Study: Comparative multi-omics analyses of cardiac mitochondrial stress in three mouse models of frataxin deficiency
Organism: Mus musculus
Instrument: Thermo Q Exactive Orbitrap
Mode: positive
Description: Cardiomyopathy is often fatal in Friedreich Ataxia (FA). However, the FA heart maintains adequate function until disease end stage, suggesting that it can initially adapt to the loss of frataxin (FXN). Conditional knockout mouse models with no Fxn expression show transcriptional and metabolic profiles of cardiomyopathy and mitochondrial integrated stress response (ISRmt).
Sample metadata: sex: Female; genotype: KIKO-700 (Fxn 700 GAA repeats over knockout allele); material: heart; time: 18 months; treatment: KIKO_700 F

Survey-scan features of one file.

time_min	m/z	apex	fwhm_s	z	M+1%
6.81	264.054	2.0e5	11	-	-
6.81	286.036	1.5e5	13	-	-
6.81	262.982	1.0e5	27	-	-
6.81	369.112	8.2e4	10	-	-
6.81	85.028	8.1e4	5	-	-
6.81	207.081	7.3e4	23	-	-
6.81	167.083	6.1e4	13	-	-
6.81	352.062	6.0e4	14	-	-
6.81	157.134	4.8e4	42	-	-
6.81	316.223	4.6e4	13	-	-
6.81	179.995	4.4e4	31	-	-
6.81	158.013	3.9e4	24	-	-
6.81	80.948	3.8e4	19	-	-
6.81	473.097	3.8e4	8	-	-
6.81	107.049	3.3e4	11	-	-
6.81	394.161	2.9e4	6	-	-
6.81	227.139	2.8e4	8	-	-
6.83	311.085	1.5e5	13	1	17
6.83	149.060	1.1e5	15	-	-
6.83	323.040	6.2e4	15	-	-
6.83	239.019	5.6e4	15	-	-
6.83	330.037	5.4e4	14	-	-
6.83	215.158	5.0e4	8	-	-
6.83	164.071	4.8e4	41	-	-
6.83	179.054	3.9e4	18	-	-
6.83	371.013	3.7e4	12	-	-
6.83	142.050	3.1e4	28	-	-
6.85	225.030	1.3e5	21	-	-
6.85	192.102	7.0e4	14	-	-
6.85	184.003	5.9e4	6	-	-
6.85	248.077	5.6e4	10	-	-
6.85	373.322	3.5e4	48	-	-
6.85	209.052	3.4e4	9	-	-
6.87	116.107	1.8e5	36	-	-
6.87	339.018	6.3e4	29	-	-
6.87	190.050	4.8e4	27	-	-
6.87	122.060	3.9e4	35	-	-
6.92	185.165	1.3e5	34	-	-
6.92	114.055	1.0e5	74	-	-
6.92	180.978	7.6e4	20	-	-
